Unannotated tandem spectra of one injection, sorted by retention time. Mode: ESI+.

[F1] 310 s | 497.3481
103.0792 (I=16), 107.0880 (I=6), 117.0953 (I=9), 131.0743 (I=100), 132.0767 (I=10),
135.1207 (I=8), 147.1202 (I=6), 149.0994 (I=66), 150.1019 (I=8), 161.1369 (I=7),
175.1158 (I=9), 189.1295 (I=29), 203.1464 (I=9), 464.2864 (I=6)

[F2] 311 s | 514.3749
59.0554 (I=2), 103.0793 (I=15), 117.0948 (I=5), 131.0744 (I=100), 132.0769 (I=7),
175.1354 (I=4), 189.1154 (I=5), 259.1833 (I=8), 287.1784 (I=2), 447.2950 (I=24)

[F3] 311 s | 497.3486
95.0898 (I=4), 103.0796 (I=24), 107.0892 (I=4), 109.1074 (I=4), 117.0952 (I=9),
131.0742 (I=100), 132.0774 (I=10), 135.1201 (I=4), 145.1040 (I=4), 149.1000 (I=64),
150.1036 (I=7), 175.1170 (I=11), 189.1291 (I=25), 203.1452 (I=7)

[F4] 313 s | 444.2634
120.0841 (I=3), 122.0639 (I=16), 123.0667 (I=2), 124.0797 (I=20), 138.0953 (I=100),
139.0986 (I=9), 140.1112 (I=24), 207.1527 (I=18), 233.1683 (I=3), 235.1480 (I=8),
251.1786 (I=46), 252.1818 (I=9), 253.1937 (I=8), 279.1734 (I=7)

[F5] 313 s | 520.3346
447.2947 (I=100), 448.2979 (I=20), 449.3002 (I=4)

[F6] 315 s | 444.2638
122.0644 (I=20), 124.0804 (I=28), 133.1060 (I=8), 138.0952 (I=100), 139.0965 (I=9),
140.1120 (I=31), 149.1007 (I=13), 207.1522 (I=26), 216.1079 (I=14), 242.1221 (I=9),
251.1779 (I=56), 253.1957 (I=9), 314.1411 (I=14), 428.2462 (I=11)

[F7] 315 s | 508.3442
85.0321 (I=32), 147.1211 (I=26), 149.0992 (I=41), 245.1575 (I=36), 258.1899 (I=40),
287.1681 (I=70), 312.1983 (I=100), 313.1978 (I=29), 330.2076 (I=29), 331.2261 (I=24),
344.2239 (I=39), 390.2318 (I=27), 505.3354 (I=23), 506.3329 (I=23)

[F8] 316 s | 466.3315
85.0333 (I=60), 123.0481 (I=100), 124.0515 (I=8), 137.0639 (I=5), 144.1056 (I=14),
149.0634 (I=4), 163.0795 (I=6), 277.2191 (I=23), 278.2249 (I=5), 305.2139 (I=93),
306.2175 (I=21), 323.2237 (I=3), 407.2442 (I=19), 408.2498 (I=7)

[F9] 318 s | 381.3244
135.0849 (I=18), 149.1001 (I=12), 151.0795 (I=59), 163.0795 (I=54), 165.0940 (I=13),
175.1165 (I=15), 247.2094 (I=17), 257.1926 (I=13), 275.2038 (I=42), 292.2299 (I=34),
346.2763 (I=100), 347.2799 (I=17), 363.3040 (I=91), 364.3078 (I=15)

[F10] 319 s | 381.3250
123.0835 (I=10), 135.0838 (I=23), 147.0851 (I=12), 151.0795 (I=64), 163.0787 (I=55),
175.1163 (I=12), 247.2089 (I=18), 257.1945 (I=18), 275.2036 (I=38), 292.2306 (I=29),
346.2764 (I=96), 347.2793 (I=23), 363.3034 (I=100), 364.3039 (I=22)

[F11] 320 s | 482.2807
86.1013 (I=24), 158.1005 (I=35), 160.0799 (I=16), 169.1373 (I=24), 176.1105 (I=100),
177.1130 (I=16), 188.1469 (I=45), 245.1682 (I=19), 279.1731 (I=12), 289.1938 (I=96),
290.1970 (I=21), 317.1845 (I=16), 335.1916 (I=37), 353.2036 (I=25)

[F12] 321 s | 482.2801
86.1015 (I=17), 132.0841 (I=13), 158.1001 (I=39), 169.1382 (I=19), 169.1740 (I=11),
176.1110 (I=100), 188.1472 (I=47), 241.1582 (I=23), 245.1676 (I=21), 289.1933 (I=76),
290.1962 (I=14), 317.1842 (I=20), 335.1921 (I=54), 353.2020 (I=49)

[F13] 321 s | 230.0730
105.0768 (I=8), 117.0733 (I=9), 128.0657 (I=93), 129.0686 (I=11), 144.0575 (I=9),
145.0685 (I=61), 146.0721 (I=8), 155.0566 (I=13), 161.0463 (I=100), 162.0491 (I=11),
171.0302 (I=12), 189.0401 (I=84), 215.0429 (I=72), 216.0469 (I=14)

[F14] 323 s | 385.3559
72.0860 (I=9), 81.0744 (I=4), 93.0747 (I=4), 95.0897 (I=10), 121.1040 (I=7),
135.1222 (I=6), 145.1048 (I=5), 159.1228 (I=5), 332.2995 (I=8), 350.3083 (I=100),
351.3102 (I=21), 352.3103 (I=4), 367.3352 (I=52), 368.3340 (I=11)

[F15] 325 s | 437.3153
97.1059 (I=10), 125.1003 (I=18), 204.1782 (I=92), 205.1827 (I=16), 258.1901 (I=12),
267.2097 (I=100), 268.2121 (I=19), 275.2133 (I=10), 276.1997 (I=86), 277.2021 (I=20),
321.2192 (I=18), 335.1923 (I=9), 339.2315 (I=51), 340.2320 (I=10)

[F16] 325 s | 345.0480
85.0321 (I=19), 93.0741 (I=14), 95.0896 (I=9), 109.1049 (I=13), 121.1053 (I=21),
147.1193 (I=11), 149.0981 (I=11), 240.2354 (I=36), 241.0459 (I=65), 258.0086 (I=41),
293.2145 (I=13), 299.0347 (I=100), 300.0395 (I=20), 308.2965 (I=13)

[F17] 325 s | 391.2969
109.1061 (I=13), 119.0885 (I=14), 133.1043 (I=16), 135.1206 (I=14), 145.1049 (I=16),
147.1207 (I=25), 159.1210 (I=21), 161.1361 (I=24), 175.1140 (I=12), 213.1670 (I=18),
231.1778 (I=13), 261.1870 (I=12), 355.2664 (I=100), 356.2694 (I=24)

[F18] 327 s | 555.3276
85.0339 (I=82), 119.0902 (I=32), 122.0298 (I=38), 130.0900 (I=50), 131.0751 (I=35),
133.1048 (I=28), 144.1057 (I=26), 183.0680 (I=28), 189.1684 (I=35), 203.1835 (I=27),
274.1127 (I=25), 333.2111 (I=100), 430.2232 (I=26), 455.3145 (I=29)

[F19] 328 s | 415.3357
85.0328 (I=23), 107.0900 (I=17), 119.0894 (I=15), 121.1051 (I=15), 145.1064 (I=20),
159.1210 (I=28), 161.1357 (I=15), 199.1506 (I=16), 213.1672 (I=29), 227.1793 (I=18),
241.1995 (I=17), 255.2131 (I=16), 397.3116 (I=100), 398.3152 (I=24)

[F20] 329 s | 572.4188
103.0802 (I=17), 117.0953 (I=5), 131.0742 (I=100), 132.0785 (I=9), 175.1361 (I=6),
189.1154 (I=9), 247.1572 (I=3), 455.3145 (I=2), 471.2796 (I=2), 489.2875 (I=3),
505.3375 (I=15)

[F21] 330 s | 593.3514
124.0802 (I=6), 180.1056 (I=100), 181.1090 (I=12), 303.1733 (I=72), 304.1765 (I=14),
343.1679 (I=15), 344.1741 (I=10), 345.1784 (I=2), 468.2511 (I=14), 469.2540 (I=5)

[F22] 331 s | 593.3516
124.0799 (I=7), 180.1056 (I=100), 181.1090 (I=12), 303.1732 (I=61), 304.1763 (I=12),
343.1680 (I=14), 344.1743 (I=10), 345.1783 (I=2), 468.2511 (I=11), 469.2543 (I=4)

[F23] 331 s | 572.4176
103.0797 (I=18), 117.0946 (I=7), 131.0745 (I=100), 132.0778 (I=8), 175.1368 (I=6),
189.1164 (I=8), 247.1580 (I=3), 505.3358 (I=11)

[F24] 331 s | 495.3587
84.0866 (I=15), 128.1104 (I=16), 130.0897 (I=13), 149.0999 (I=34), 183.1899 (I=32),
255.1741 (I=100), 256.1778 (I=14), 320.2258 (I=13), 331.2251 (I=13), 432.3143 (I=19),
449.3333 (I=12), 477.3331 (I=25), 478.3410 (I=16), 492.3333 (I=13)

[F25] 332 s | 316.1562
124.0788 (I=11), 133.1035 (I=8), 138.0941 (I=9), 145.1047 (I=7), 149.0984 (I=9),
180.1053 (I=100), 181.1095 (I=24), 196.0697 (I=8), 204.0385 (I=9), 222.0460 (I=26),
224.0634 (I=12), 240.0576 (I=29), 242.0729 (I=16), 258.0681 (I=18)

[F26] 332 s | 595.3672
124.0798 (I=4), 180.1056 (I=100), 181.1088 (I=12), 303.1732 (I=37), 304.1765 (I=7),
305.1869 (I=4), 343.1679 (I=2), 345.1832 (I=3), 470.2665 (I=7), 471.2701 (I=2)

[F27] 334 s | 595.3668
124.0799 (I=5), 180.1056 (I=100), 181.1088 (I=12), 303.1732 (I=47), 304.1763 (I=8),
305.1858 (I=2), 343.1677 (I=6), 344.1742 (I=4), 345.1815 (I=2), 468.2516 (I=5),
470.2661 (I=4)

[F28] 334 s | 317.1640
95.0919 (I=6), 121.0931 (I=6), 124.0795 (I=12), 133.1052 (I=6), 178.0566 (I=6),
180.1057 (I=100), 181.1086 (I=9), 204.0354 (I=8), 214.0771 (I=7), 222.0468 (I=18),
224.0603 (I=12), 240.0580 (I=23), 242.0734 (I=12), 258.0678 (I=11)

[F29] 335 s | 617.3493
131.0747 (I=5), 146.0615 (I=8), 180.1058 (I=7), 190.0880 (I=3), 202.0878 (I=52),
203.0896 (I=7), 313.1549 (I=100), 314.1578 (I=14), 315.1703 (I=19), 325.1550 (I=52),
326.1582 (I=10), 327.1690 (I=6), 490.2322 (I=6), 615.3153 (I=25)

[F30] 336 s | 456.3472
85.0331 (I=100), 121.1053 (I=44), 135.1208 (I=40), 144.1059 (I=39), 147.1199 (I=17),
149.1000 (I=54), 161.1364 (I=24), 189.1303 (I=19), 277.2193 (I=87), 278.2222 (I=19),
361.2388 (I=24), 379.2504 (I=25), 431.2498 (I=17), 449.2589 (I=33)

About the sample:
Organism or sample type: Mus musculus
Instrument: impact
Study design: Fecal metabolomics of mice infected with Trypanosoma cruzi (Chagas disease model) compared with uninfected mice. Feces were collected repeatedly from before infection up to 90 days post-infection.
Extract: 50% methanol
Infection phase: post
Time: day 35 post-infection
Method: LC-MS C18 positive ESI, maXis Impact
Material: feces
Latitude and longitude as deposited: 32.84 N, 117.26 W
Health: Chagas disease (infected)
Treatment: Trypanosoma cruzi infection (CL+Luc)
Keywords: Chagas, fecal, Trypanosoma cruzi
